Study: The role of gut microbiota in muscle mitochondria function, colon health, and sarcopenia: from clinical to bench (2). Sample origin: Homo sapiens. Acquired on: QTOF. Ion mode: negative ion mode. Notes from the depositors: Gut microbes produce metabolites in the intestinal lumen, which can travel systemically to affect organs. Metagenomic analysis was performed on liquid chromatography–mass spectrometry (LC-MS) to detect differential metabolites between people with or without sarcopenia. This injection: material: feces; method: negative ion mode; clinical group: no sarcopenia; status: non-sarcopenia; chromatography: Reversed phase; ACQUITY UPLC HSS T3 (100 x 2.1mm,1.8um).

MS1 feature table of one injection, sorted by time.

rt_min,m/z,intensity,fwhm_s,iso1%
5.85,342.097,6.1e2,3,-
5.85,189.056,5.2e2,2,-
5.85,383.152,3.6e2,2,-
5.86,286.047,1.1e3,3,-
5.86,465.906,6.9e2,4,-
5.86,151.004,5.0e2,2,-
5.86,383.074,4.5e2,3,-
5.87,151.077,1.2e3,3,-
5.87,364.066,1.1e3,4,-
5.87,337.047,5.8e2,3,-
5.87,136.891,3.3e2,2,-
5.87,431.172,3.3e2,6,-
5.87,315.159,3.1e2,3,-
5.87,263.128,3.0e2,6,-
5.88,346.056,8.4e2,4,-
5.88,405.263,6.4e2,3,-
5.88,387.190,4.7e2,4,-
5.88,415.060,4.0e2,3,-
5.89,749.279,5.3e2,2,-
5.89,411.235,3.8e2,4,-
5.89,392.183,3.6e2,7,-
5.89,491.183,3.5e2,2,-
5.89,407.278,3.3e2,2,-
5.90,454.097,5.8e2,5,-
5.90,229.144,5.0e2,6,-
5.90,211.133,4.9e2,4,-
5.90,518.201,4.7e2,2,-
5.90,449.181,3.0e2,4,-
5.90,415.177,2.9e2,3,-
5.90,414.210,4.9e2,3,-
5.90,401.087,3.0e2,2,-
5.91,371.153,5.7e2,3,-
5.91,364.939,2.7e2,7,-
5.92,265.143,4.0e2,2,-
5.92,173.013,3.5e2,9,-
5.92,381.191,3.5e2,2,-
5.92,456.094,3.5e2,4,-
5.92,567.298,2.9e2,5,-
5.93,257.175,5.1e2,33,-
5.93,138.019,2.3e2,2,-
5.94,277.144,5.6e2,3,-
5.94,253.827,3.7e2,10,-
5.95,223.840,6.8e2,35,-
5.95,319.133,3.8e2,2,-
5.95,110.984,2.9e2,4,-
5.95,261.813,2.3e2,5,-
5.95,166.865,3.7e2,31,-
5.95,211.000,3.5e2,7,-
5.95,179.841,3.3e2,4,-
5.96,843.471,8.5e2,3,-
5.96,517.243,6.4e2,3,-
5.96,819.426,4.9e2,2,-
5.96,846.447,4.4e2,2,-
5.96,258.819,4.0e2,20,-
5.96,609.327,3.8e2,4,-
5.98,389.163,6.1e2,15,-
5.98,323.183,4.7e2,3,-
5.98,375.149,3.7e2,6,-
5.99,377.198,5.8e2,24,-
5.99,217.850,4.2e2,16,-
5.99,103.977,3.4e2,10,-
5.99,119.037,2.7e2,4,-
6.00,269.136,2.8e2,4,-
6.00,344.171,5.8e2,2,-
6.00,550.191,4.7e2,3,-
6.01,281.176,1.3e3,4,-
6.01,317.150,5.8e2,3,-
6.01,222.829,4.7e2,3,-
6.02,257.082,6.4e2,3,-
6.02,220.846,5.2e2,35,-
6.02,125.874,3.5e2,10,-
6.03,143.991,3.5e2,8,-
6.04,525.188,8.2e2,3,-
6.04,412.215,4.5e2,4,-
6.04,268.953,4.0e2,25,-
6.05,330.086,1.2e3,3,-
6.05,356.005,9.1e2,3,-
6.05,389.985,9.0e2,3,-
6.05,188.137,7.3e2,21,-
6.05,239.092,6.4e2,3,-
6.05,315.123,4.7e2,3,-
6.05,327.217,2.7e2,5,-
6.06,391.982,8.8e2,3,-
6.06,167.144,7.6e2,4,-
6.06,224.826,4.2e2,35,-
6.06,254.948,3.1e2,3,-
6.07,243.160,4.0e2,33,-
6.07,520.908,2.9e2,4,-
6.08,522.233,5.2e2,2,-
6.08,457.221,4.8e2,3,-
6.08,222.833,3.5e2,3,-
6.08,171.103,3.1e2,8,-
6.08,172.883,3.0e2,9,-
6.09,375.147,8.5e2,4,-
6.10,311.998,3.5e2,14,-
6.10,92.929,2.3e2,3,-
6.10,558.254,6.9e2,3,-
6.10,531.235,5.5e2,3,-
6.10,127.113,3.0e2,5,-
6.11,315.128,3.4e2,2,-
6.11,186.121,3.0e2,4,-
6.11,517.240,2.9e2,2,-
6.12,203.832,4.9e2,60,-
6.13,119.037,2.6e2,10,-
6.13,197.930,2.6e2,4,-
6.14,411.238,2.9e2,2,-
6.15,279.123,7.9e2,3,-
6.15,481.279,7.8e2,3,-
6.15,119.947,4.9e2,97,-
6.15,253.826,3.2e2,9,-
6.15,177.845,3.0e2,5,-
6.15,275.184,2.8e2,3,-
6.15,182.930,2.7e2,8,-
6.16,211.000,4.3e2,23,-
6.17,443.256,5.3e2,6,-
6.17,363.941,3.4e2,7,-
6.17,255.159,3.0e2,20,-
6.18,279.159,7.0e2,3,-
6.19,218.006,3.6e2,3,-
6.19,331.248,3.6e2,5,-
6.20,241.793,3.2e2,3,-
6.21,201.834,8.7e2,35,-
6.21,217.851,3.8e2,5,-
6.21,158.847,2.9e2,5,-
6.22,578.222,1.0e3,3,-
6.22,551.205,4.4e2,2,-
6.24,517.194,4.6e2,2,-
6.24,256.822,3.9e2,30,-
6.24,110.984,3.4e2,10,-
6.24,516.186,3.1e2,3,-
6.24,620.079,1.3e3,3,24
6.24,573.229,9.7e2,3,-
6.24,544.214,7.0e2,2,-
6.24,584.102,6.3e2,3,-
6.24,586.099,5.4e2,2,-
6.24,316.134,3.8e2,29,-
6.25,253.144,1.2e3,3,-
6.25,557.205,6.2e2,2,-
6.25,404.024,3.9e2,2,-
6.25,453.190,3.8e2,3,-
6.25,393.152,3.6e2,2,-
6.26,315.135,9.3e2,4,-
6.26,440.000,4.9e2,2,-
6.26,441.998,4.8e2,2,-
6.26,179.072,3.5e2,2,-
6.26,136.891,3.1e2,20,-
6.26,520.908,2.8e2,3,-
6.27,299.185,4.9e2,3,-
6.27,277.144,4.6e2,3,-
6.28,983.990,3.6e2,116,-
6.28,171.103,3.1e2,12,-
6.29,222.833,3.6e2,8,-
6.29,320.153,1.0e3,4,-
6.29,192.958,9.8e2,163,-
6.29,173.013,4.6e2,43,-
6.29,217.850,3.6e2,11,-
6.30,139.113,4.7e2,3,-
6.30,257.175,4.3e2,11,-
6.30,593.332,3.6e2,22,-
6.31,183.103,7.3e2,3,-
6.32,441.240,1.1e3,5,31
6.32,371.116,7.6e2,4,-
6.32,427.178,5.2e2,4,-
6.32,634.887,2.9e2,4,-
6.34,329.232,1.0e3,6,-
6.34,270.974,3.0e2,5,-
6.34,141.128,9.2e2,34,-
6.34,172.883,4.3e2,15,-
6.34,145.864,3.4e2,4,-
6.34,981.017,3.3e2,7,-
6.34,127.113,2.5e2,3,-
6.36,465.285,1.1e3,3,-
6.36,241.144,3.9e2,35,-
6.37,269.081,1.2e3,2,-
6.37,941.508,8.2e2,4,57
6.37,415.214,3.8e2,2,-
6.37,241.793,3.6e2,12,-
6.37,255.159,3.6e2,11,-
6.37,153.868,2.8e2,5,-
6.38,393.194,1.2e3,5,-
6.39,222.830,4.2e2,11,-
6.40,418.160,1.3e3,3,-
6.40,594.152,1.2e3,3,-
6.40,607.022,1.2e3,3,-
6.40,641.000,9.1e2,3,-
6.40,580.084,8.8e2,3,37
6.40,298.135,6.0e2,2,-
6.40,600.108,5.0e2,3,-
6.40,553.317,4.7e2,7,-
6.40,487.235,3.4e2,4,-
6.40,392.144,3.2e2,2,-
6.41,642.998,1.1e3,3,-
6.41,538.118,7.6e2,3,-
6.41,562.161,6.5e2,3,-
6.42,644.096,3.6e2,2,-
6.43,218.006,3.1e2,4,-
6.44,367.157,1.3e3,4,22
6.44,377.190,5.4e2,4,-
6.45,263.128,1.3e3,2,-
6.45,407.208,4.7e2,3,-
